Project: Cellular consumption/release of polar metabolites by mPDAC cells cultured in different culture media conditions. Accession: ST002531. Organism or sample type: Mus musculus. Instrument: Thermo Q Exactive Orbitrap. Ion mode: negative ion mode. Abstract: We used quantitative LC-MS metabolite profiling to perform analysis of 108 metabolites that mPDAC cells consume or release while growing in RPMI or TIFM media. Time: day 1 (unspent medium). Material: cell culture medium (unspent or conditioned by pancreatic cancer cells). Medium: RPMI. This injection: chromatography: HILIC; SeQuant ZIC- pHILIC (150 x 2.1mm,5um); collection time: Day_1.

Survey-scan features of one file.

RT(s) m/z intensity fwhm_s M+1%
26 104.000 7.7e5 6 -
41 104.000 8.1e5 15 -
44 96.970 4.8e5 9 -
53 116.929 7.7e5 11 -
53 100.986 4.5e5 9 -
54 96.970 5.1e5 5 -
59 96.970 4.9e5 11 -
60 94.981 4.2e6 40 -
66 116.929 7.2e5 6 -
71 94.981 4.1e6 9 -
72 104.000 9.4e5 33 -
72 96.970 5.2e5 7 -
76 96.970 5.0e5 11 -
87 100.986 4.9e5 43 -
89 94.981 4.1e6 17 -
89 84.010 6.8e5 96 -
100 116.929 9.0e5 10 -
100 100.986 4.6e5 7 -
103 104.000 1.0e6 35 -
105 94.981 4.4e6 32 -
110 882.683 7.8e5 19 -
110 888.728 4.4e5 19 -
110 489.281 3.5e5 14 39
111 777.639 1.1e6 17 15
111 876.673 5.7e5 13 -
111 798.641 5.6e5 22 -
111 535.286 3.7e5 12 -
112 697.299 1.2e6 13 39
112 473.286 1.1e6 14 31
112 886.713 9.1e5 17 -
112 655.427 3.9e5 12 49
113 883.694 4.2e5 19 -
113 741.614 3.5e5 8 -
113 781.670 3.2e5 20 -
115 401.294 1.7e6 17 32
115 884.698 1.4e6 17 24
115 375.315 8.6e5 16 33
115 311.298 5.9e5 15 -
115 779.655 5.1e5 20 -
115 273.129 4.9e5 7 -
115 694.575 4.9e5 15 -
115 858.691 4.4e5 22 37
115 776.635 3.4e5 16 -
115 294.185 3.0e5 10 -
115 715.616 2.3e5 14 51
116 283.266 7.8e7 16 19
116 357.304 6.2e6 17 24
116 695.572 2.3e6 14 -
116 339.203 1.8e6 15 25
116 683.500 8.0e5 16 64
116 269.250 6.6e5 19 16
116 231.168 4.7e5 14 -
116 420.300 4.2e5 23 -
116 638.118 3.1e5 7 -
116 712.585 2.8e5 10 -
116 865.164 2.7e5 16 -
116 255.213 2.5e5 22 -
116 261.065 2.5e5 7 -
116 321.213 2.4e5 14 -
116 70.818 2.3e5 19 -
117 325.187 2.8e7 14 17
117 311.171 9.3e6 13 17
117 393.281 2.2e6 20 23
117 387.188 1.2e6 15 19
117 723.603 1.1e6 12 52
117 685.551 9.5e5 14 51
117 713.582 8.4e5 13 47
117 400.310 7.0e5 8 38
117 384.315 6.8e5 9 -
117 374.265 6.6e5 17 -
117 353.218 5.1e5 13 -
117 309.176 5.0e5 10 -
117 753.648 4.8e5 21 -
117 783.685 3.9e5 17 -
117 303.235 3.5e5 12 -
117 860.706 3.2e5 23 -
117 856.675 2.9e5 16 61
117 887.723 2.6e5 14 -
117 722.606 2.4e5 15 -
118 255.235 1.6e8 19 17
118 265.150 8.0e6 13 14
118 297.155 4.8e6 14 21
118 347.283 1.9e6 17 22
118 667.539 1.6e6 16 43
118 293.181 1.4e6 13 -
118 356.283 1.0e6 13 -
118 283.139 9.7e5 14 18
118 372.278 9.4e5 13 35
118 436.249 6.6e5 16 26
118 655.467 6.2e5 13 56
118 159.529 4.5e5 16 -
118 373.172 4.2e5 13 -
118 659.553 4.1e5 15 52
118 299.311 3.6e5 16 -
118 371.283 3.1e5 14 -
118 641.451 2.8e5 12 -
118 321.176 2.3e5 10 -
119 374.248 2.0e6 15 24
119 365.249 1.4e6 22 -
119 696.575 1.1e6 14 -
119 297.295 7.7e5 17 -
119 687.585 5.8e5 13 54
119 666.541 5.8e5 14 -
119 279.166 5.2e5 15 -
119 283.253 4.6e5 19 -
119 669.482 3.6e5 14 55
119 335.022 2.8e5 9 -
119 700.443 2.5e5 21 -
119 205.161 2.5e5 20 -
120 269.123 1.5e6 13 23
120 367.246 5.6e5 17 -
120 255.253 4.9e5 15 -
120 281.251 4.2e5 19 30
122 329.272 9.9e6 20 21
122 227.203 3.1e6 17 16
122 373.263 2.7e6 20 -
122 295.280 8.0e5 14 -
122 413.200 3.4e5 12 -
122 241.219 2.9e5 16 -
122 271.288 2.4e5 16 -
123 255.276 2.8e5 16 -
123 457.229 2.3e5 16 -
124 255.108 4.8e5 12 -
124 255.217 4.3e5 23 -
124 429.198 3.9e5 17 -
124 424.015 3.1e5 9 -
126 248.082 6.8e5 17 24
127 353.052 6.7e5 12 22
129 366.253 2.9e5 23 -
133 157.125 5.6e5 11 -
134 96.970 7.1e5 43 -
134 249.034 3.2e5 9 20
134 230.999 2.9e5 9 -
136 498.293 2.9e5 14 -
144 391.288 1.4e6 13 29
145 187.008 2.1e6 10 8
149 297.137 2.7e5 8 20
150 237.126 8.5e5 52 -
150 96.970 5.8e5 17 -
151 207.014 6.3e5 10 10
151 188.953 3.7e5 8 7
151 182.047 2.6e5 11 11
153 84.010 1.2e6 13 -
153 100.986 4.9e5 6 -
157 116.929 1.2e6 30 -
157 172.959 1.1e6 39 -
159 94.981 4.2e6 12 -
159 84.010 1.1e6 7 3
163 100.986 4.8e5 8 -
164 172.993 4.7e5 12 7
164 149.002 4.2e5 15 -
171 371.062 6.3e5 18 22
177 84.010 1.0e6 24 -
177 100.986 5.2e5 27 -
181 104.000 1.2e6 34 -
182 94.981 4.1e6 10 0
182 75.009 1.3e6 4 -
187 75.009 7.6e6 4 -
190 75.009 1.3e7 5 -
190 94.981 3.7e6 7 -
191 96.970 4.2e5 16 -
194 76.013 3.9e5 8 -
196 104.000 1.5e6 70 -
197 75.009 1.9e7 7 2
197 94.981 3.5e6 6 -
203 76.013 3.9e5 20 -
207 75.009 1.8e7 23 -
207 108.997 2.3e5 23 -
208 96.970 3.9e5 6 -
211 371.062 2.2e6 7 20
211 237.126 8.2e5 13 12
211 139.065 4.0e5 6 -
213 127.062 1.2e6 5 -
213 121.042 1.2e6 6 6
213 135.972 5.3e5 14 -
213 96.970 3.9e5 4 -
214 178.052 2.6e5 8 10
215 121.030 7.1e5 8 6
216 96.970 4.2e5 7 -
216 194.057 2.4e5 8 -
217 94.981 3.9e6 7 -
220 123.903 5.3e5 12 -
221 105.937 3.4e5 18 -
225 353.052 5.4e6 15 21
225 94.981 4.2e6 7 0
225 527.018 4.7e5 16 29
225 123.903 4.4e5 11 -
227 75.009 8.7e6 11 -
229 116.929 7.4e5 24 -
231 124.992 4.7e5 10 -
237 183.068 1.6e6 13 9
243 116.929 8.2e5 18 -
245 168.068 9.5e5 13 9
248 96.970 3.9e5 7 -
249 100.986 5.0e5 12 -
250 94.981 4.5e6 6 -
250 84.010 8.8e5 48 -
250 137.037 4.5e5 12 8
251 116.929 7.9e5 5 -
252 75.009 2.0e6 11 -
